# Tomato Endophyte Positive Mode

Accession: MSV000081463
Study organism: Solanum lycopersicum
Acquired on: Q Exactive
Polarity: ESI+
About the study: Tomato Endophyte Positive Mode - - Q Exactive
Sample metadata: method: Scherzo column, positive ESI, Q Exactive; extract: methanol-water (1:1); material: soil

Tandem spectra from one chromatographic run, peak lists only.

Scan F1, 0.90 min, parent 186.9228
  (84.960,24)
  (102.970,5)
  (130.933,12)
  (148.944,6)
  (158.928,39)
  (158.996,3)
  (176.939,100)
  (177.007,6)

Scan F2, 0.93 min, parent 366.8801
  (84.960,37)
  (88.953,12)
  (102.970,7)
  (106.963,3)
  (158.928,10)
  (162.921,17)
  (176.939,28)
  (180.931,38)
  (190.915,5)
  (194.949,10)
  (198.942,16)
  (204.934,19)
  (208.926,30)
  (214.918,7)
  (218.911,10)
  (222.944,10)
  (226.937,16)
  (232.929,70)
  (236.921,100)
  (250.939,56)
  (254.932,76)
  (366.878,5)

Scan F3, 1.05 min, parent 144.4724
  (71.050,11)
  (81.034,4)
  (84.960,58)
  (86.060,100)
  (99.044,41)
  (102.970,13)
  (116.972,5)
  (120.981,6)
  (122.019,7)
  (127.039,9)
  (128.082,21)
  (141.970,6)

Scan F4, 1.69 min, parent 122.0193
  (78.997,4)
  (80.945,2)
  (93.070,1)
  (94.065,2)
  (97.008,36)
  (99.003,6)
  (104.009,1)
  (105.070,2)
  (116.966,15)
  (120.024,2)
  (122.019,100)

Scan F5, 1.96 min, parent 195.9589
  (81.034,5)
  (136.048,6)
  (137.048,4)
  (138.067,7)
  (150.092,4)
  (154.933,4)
  (168.103,3)
  (172.943,53)
  (178.087,5)
  (190.954,100)
  (190.985,5)
  (192.964,3)
  (195.958,4)

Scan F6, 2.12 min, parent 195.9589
  (80.050,3)
  (93.070,6)
  (136.048,5)
  (137.048,4)
  (138.066,6)
  (154.932,6)
  (172.943,63)
  (178.087,4)
  (190.954,100)
  (190.985,4)
  (192.965,4)
  (195.958,6)

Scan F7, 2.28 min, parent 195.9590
  (80.050,5)
  (81.070,4)
  (91.054,4)
  (93.070,6)
  (135.044,4)
  (136.048,9)
  (137.048,5)
  (138.067,8)
  (150.092,6)
  (154.932,5)
  (168.102,4)
  (172.943,62)
  (178.087,5)
  (190.954,100)
  (190.985,3)
  (192.965,3)
  (195.959,5)

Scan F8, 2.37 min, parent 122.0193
  (78.997,5)
  (80.945,2)
  (94.065,2)
  (97.008,37)
  (99.003,4)
  (104.009,2)
  (105.070,2)
  (116.966,22)
  (120.024,3)
  (122.019,100)

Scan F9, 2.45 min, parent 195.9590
  (81.034,3)
  (81.070,3)
  (93.070,8)
  (115.964,3)
  (135.044,5)
  (136.048,13)
  (137.048,6)
  (138.066,6)
  (150.092,3)
  (154.933,4)
  (168.102,3)
  (172.943,64)
  (190.953,100)
  (190.985,4)
  (192.964,4)
  (195.959,5)

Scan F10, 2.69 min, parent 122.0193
  (78.997,4)
  (79.054,1)
  (80.945,2)
  (94.065,2)
  (97.008,38)
  (99.003,4)
  (104.009,1)
  (105.070,2)
  (116.966,24)
  (120.024,2)
  (122.019,100)

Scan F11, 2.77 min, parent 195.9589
  (93.070,8)
  (135.044,3)
  (136.048,10)
  (137.048,6)
  (138.066,7)
  (150.092,4)
  (154.932,4)
  (168.102,4)
  (172.943,60)
  (178.087,4)
  (185.957,3)
  (190.954,100)
  (190.985,4)
  (195.959,4)

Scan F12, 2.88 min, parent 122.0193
  (78.997,4)
  (80.945,3)
  (94.065,2)
  (97.008,38)
  (99.003,4)
  (104.009,2)
  (105.070,2)
  (116.966,22)
  (120.024,2)
  (122.019,100)

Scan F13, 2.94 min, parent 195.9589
  (81.070,4)
  (93.070,9)
  (135.044,4)
  (136.048,13)
  (137.048,5)
  (138.067,7)
  (154.932,5)
  (172.943,60)
  (178.087,4)
  (190.954,100)
  (190.985,4)
  (192.964,4)
  (195.959,6)

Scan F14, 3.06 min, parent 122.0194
  (78.997,4)
  (80.945,3)
  (94.065,2)
  (97.008,37)
  (99.003,5)
  (104.009,2)
  (105.070,2)
  (116.966,26)
  (120.024,2)
  (122.019,100)

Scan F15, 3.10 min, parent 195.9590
  (80.050,3)
  (81.034,4)
  (81.070,3)
  (89.060,3)
  (91.054,3)
  (93.070,9)
  (135.044,6)
  (136.048,11)
  (137.048,4)
  (138.066,9)
  (154.933,4)
  (172.943,59)
  (178.086,5)
  (190.954,100)
  (190.985,5)
  (192.965,5)
  (195.960,5)

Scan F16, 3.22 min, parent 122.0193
  (78.997,4)
  (79.054,1)
  (80.945,2)
  (94.065,2)
  (97.008,37)
  (99.003,5)
  (104.009,2)
  (105.070,2)
  (116.966,24)
  (120.024,1)
  (122.019,100)

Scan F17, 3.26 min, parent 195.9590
  (91.055,3)
  (93.070,10)
  (135.044,4)
  (136.048,10)
  (137.048,6)
  (138.067,5)
  (150.092,5)
  (154.932,6)
  (172.943,58)
  (178.087,4)
  (190.954,100)
  (190.985,5)
  (192.964,4)
  (195.959,4)

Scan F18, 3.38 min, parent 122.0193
  (78.997,5)
  (80.945,3)
  (94.065,2)
  (97.008,37)
  (98.956,1)
  (99.003,4)
  (104.009,1)
  (105.070,3)
  (116.966,24)
  (122.019,100)

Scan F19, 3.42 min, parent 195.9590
  (81.034,4)
  (81.070,3)
  (89.060,4)
  (91.054,4)
  (93.070,10)
  (135.044,5)
  (136.048,11)
  (137.048,5)
  (138.066,9)
  (150.092,3)
  (154.932,5)
  (172.943,60)
  (178.087,4)
  (190.953,100)
  (190.985,5)
  (192.964,4)
  (195.959,5)

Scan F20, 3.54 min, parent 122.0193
  (78.997,5)
  (80.945,2)
  (94.065,1)
  (97.008,37)
  (99.003,5)
  (104.009,2)
  (105.070,6)
  (116.966,27)
  (120.024,2)
  (122.019,100)

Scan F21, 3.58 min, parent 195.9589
  (91.054,4)
  (93.070,10)
  (115.964,3)
  (135.044,4)
  (136.048,11)
  (137.048,4)
  (137.060,3)
  (138.067,6)
  (154.932,6)
  (172.943,58)
  (178.086,4)
  (190.954,100)
  (190.985,4)
  (192.964,4)
  (195.959,4)

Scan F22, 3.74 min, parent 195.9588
  (91.054,3)
  (93.070,8)
  (136.048,7)
  (137.048,6)
  (138.067,8)
  (154.932,5)
  (172.943,66)
  (190.953,100)
  (190.985,5)
  (192.964,3)
  (195.959,6)

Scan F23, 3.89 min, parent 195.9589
  (91.054,3)
  (93.070,9)
  (136.048,8)
  (137.048,4)
  (138.067,7)
  (154.932,5)
  (172.943,61)
  (178.087,3)
  (190.953,100)
  (190.986,4)
  (192.964,5)
  (195.959,6)

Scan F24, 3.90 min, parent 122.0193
  (78.997,4)
  (80.945,2)
  (97.008,36)
  (99.003,4)
  (104.009,1)
  (105.070,2)
  (116.966,25)
  (120.024,2)
  (122.019,100)

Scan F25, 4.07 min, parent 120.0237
  (78.931,5)
  (78.997,11)
  (96.941,3)
  (97.008,100)
  (102.013,6)
  (102.092,14)
  (103.054,8)
  (114.971,6)
  (120.024,96)

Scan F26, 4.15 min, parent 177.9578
  (91.054,54)
  (119.049,100)
  (150.055,17)
  (154.942,9)
  (172.954,61)

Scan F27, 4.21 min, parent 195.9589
  (80.050,3)
  (81.034,4)
  (91.054,4)
  (93.070,12)
  (109.065,3)
  (135.044,4)
  (136.048,15)
  (137.048,5)
  (138.067,7)
  (150.091,4)
  (154.932,4)
  (154.942,11)
  (172.942,44)
  (172.953,56)
  (178.087,4)
  (185.957,3)
  (186.936,3)
  (190.925,9)
  (190.952,100)
  (190.987,4)
  (192.964,4)
  (195.959,4)

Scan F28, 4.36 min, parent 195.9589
  (81.034,3)
  (89.060,3)
  (93.070,8)
  (115.964,3)
  (135.045,5)
  (136.048,11)
  (137.048,4)
  (138.066,8)
  (154.932,4)
  (172.942,57)
  (190.953,100)
  (192.964,3)
  (195.959,6)

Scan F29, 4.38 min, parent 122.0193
  (78.997,4)
  (80.945,2)
  (94.065,1)
  (97.008,37)
  (99.003,4)
  (104.009,2)
  (105.070,1)
  (116.966,23)
  (120.024,1)
  (122.019,100)

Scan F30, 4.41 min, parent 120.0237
  (78.931,7)
  (78.997,13)
  (96.941,5)
  (97.008,100)
  (102.013,5)
  (102.092,14)
  (114.971,6)
  (120.024,94)

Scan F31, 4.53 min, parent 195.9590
  (81.070,4)
  (91.054,4)
  (93.070,9)
  (115.964,4)
  (135.045,4)
  (136.048,11)
  (137.048,6)
  (138.066,7)
  (150.092,4)
  (154.932,5)
  (172.943,60)
  (185.957,3)
  (190.953,100)
  (190.985,5)
  (192.965,4)
  (195.959,6)

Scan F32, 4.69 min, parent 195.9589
  (89.060,3)
  (91.054,3)
  (93.070,8)
  (135.044,4)
  (136.048,10)
  (137.048,5)
  (138.066,8)
  (150.092,5)
  (154.932,8)
  (168.102,4)
  (172.943,59)
  (178.086,4)
  (190.953,100)
  (190.985,5)
  (192.964,3)
  (195.959,5)

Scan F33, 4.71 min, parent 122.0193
  (78.997,4)
  (80.945,3)
  (94.065,2)
  (97.008,36)
  (98.956,1)
  (99.003,4)
  (104.009,2)
  (105.070,2)
  (116.966,25)
  (120.024,2)
  (122.019,100)

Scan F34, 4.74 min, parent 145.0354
  (71.050,27)
  (81.034,11)
  (83.013,3)
  (85.029,7)
  (97.008,6)
  (99.044,100)
  (121.966,11)
  (122.019,34)
  (127.039,21)

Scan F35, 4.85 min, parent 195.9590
  (81.070,3)
  (91.054,3)
  (93.070,11)
  (115.964,3)
  (135.044,4)
  (136.048,10)
  (137.048,5)
  (138.066,8)
  (150.091,4)
  (154.932,6)
  (172.943,62)
  (190.953,100)
  (190.985,4)
  (192.964,4)
  (195.959,4)

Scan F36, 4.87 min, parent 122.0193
  (78.997,4)
  (80.945,2)
  (94.065,2)
  (97.008,36)
  (99.003,5)
  (104.009,2)
  (105.070,2)
  (116.966,23)
  (120.024,2)
  (122.019,100)

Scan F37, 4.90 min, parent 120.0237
  (78.931,6)
  (78.997,11)
  (96.941,4)
  (97.008,100)
  (102.013,5)
  (102.091,15)
  (103.054,4)
  (114.971,4)
  (120.024,97)

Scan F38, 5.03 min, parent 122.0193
  (78.997,5)
  (80.945,3)
  (94.065,2)
  (97.008,37)
  (99.003,5)
  (104.008,2)
  (105.070,2)
  (116.966,22)
  (120.024,2)
  (122.019,100)

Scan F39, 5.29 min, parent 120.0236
  (78.931,4)
  (78.997,10)
  (96.941,4)
  (97.008,100)
  (102.013,5)
  (102.092,13)
  (103.054,3)
  (114.971,7)
  (120.024,98)

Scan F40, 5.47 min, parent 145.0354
  (71.050,24)
  (81.034,10)
  (85.029,8)
  (97.008,7)
  (99.044,100)
  (100.076,3)
  (121.966,12)
  (122.019,37)
  (127.039,21)

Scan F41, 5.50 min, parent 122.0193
  (78.997,5)
  (80.945,2)
  (94.065,2)
  (97.008,38)
  (99.003,4)
  (104.009,1)
  (105.070,1)
  (116.966,25)
  (120.024,2)
  (122.019,100)

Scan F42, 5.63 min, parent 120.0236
  (78.931,4)
  (78.997,11)
  (96.941,4)
  (97.008,100)
  (102.013,5)
  (102.092,16)
  (103.054,3)
  (114.971,6)
  (120.024,94)

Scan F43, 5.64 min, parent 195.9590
  (91.054,3)
  (93.070,9)
  (115.964,3)
  (136.048,10)
  (137.048,4)
  (138.066,7)
  (154.932,5)
  (172.943,60)
  (178.087,3)
  (190.953,100)
  (190.985,3)
  (192.964,4)
  (195.959,5)

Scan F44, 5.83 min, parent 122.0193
  (78.997,4)
  (80.945,3)
  (93.071,1)
  (94.065,2)
  (97.008,36)
  (99.004,4)
  (104.008,2)
  (105.070,2)
  (116.966,21)
  (120.024,2)
  (122.019,100)

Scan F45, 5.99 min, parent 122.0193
  (78.997,5)
  (80.945,3)
  (94.065,2)
  (97.008,34)
  (99.003,5)
  (104.009,2)
  (105.070,1)
  (116.966,23)
  (120.024,2)
  (122.019,100)

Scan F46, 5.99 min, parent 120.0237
  (78.931,5)
  (78.997,13)
  (96.941,4)
  (97.008,100)
  (102.013,5)
  (102.092,16)
  (103.054,4)
  (114.971,4)
  (120.024,95)

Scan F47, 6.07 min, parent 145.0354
  (71.050,27)
  (81.034,10)
  (85.029,8)
  (97.008,7)
  (99.044,100)
  (100.076,3)
  (121.966,13)
  (122.019,40)
  (127.039,23)

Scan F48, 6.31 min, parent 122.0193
  (78.997,4)
  (80.945,3)
  (97.008,35)
  (99.003,4)
  (104.009,2)
  (105.070,2)
  (116.966,25)
  (120.024,2)
  (122.019,100)

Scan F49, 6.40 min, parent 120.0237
  (78.931,6)
  (78.997,13)
  (96.941,4)
  (97.008,100)
  (102.013,6)
  (102.091,16)
  (114.971,5)
  (120.024,89)

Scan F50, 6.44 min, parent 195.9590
  (81.070,3)
  (91.054,3)
  (93.070,9)
  (135.045,4)
  (136.048,7)
  (137.048,5)
  (138.067,6)
  (150.092,3)
  (154.932,5)
  (172.943,62)
  (186.936,3)
  (190.953,100)
  (190.985,5)
  (192.964,3)
  (195.959,6)

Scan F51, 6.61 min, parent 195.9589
  (89.060,4)
  (91.054,4)
  (93.070,11)
  (115.965,3)
  (135.044,5)
  (136.048,14)
  (137.048,6)
  (137.060,3)
  (138.067,7)
  (150.092,4)
  (154.932,7)
  (172.943,59)
  (178.087,4)
  (190.954,100)
  (190.985,5)
  (195.959,7)
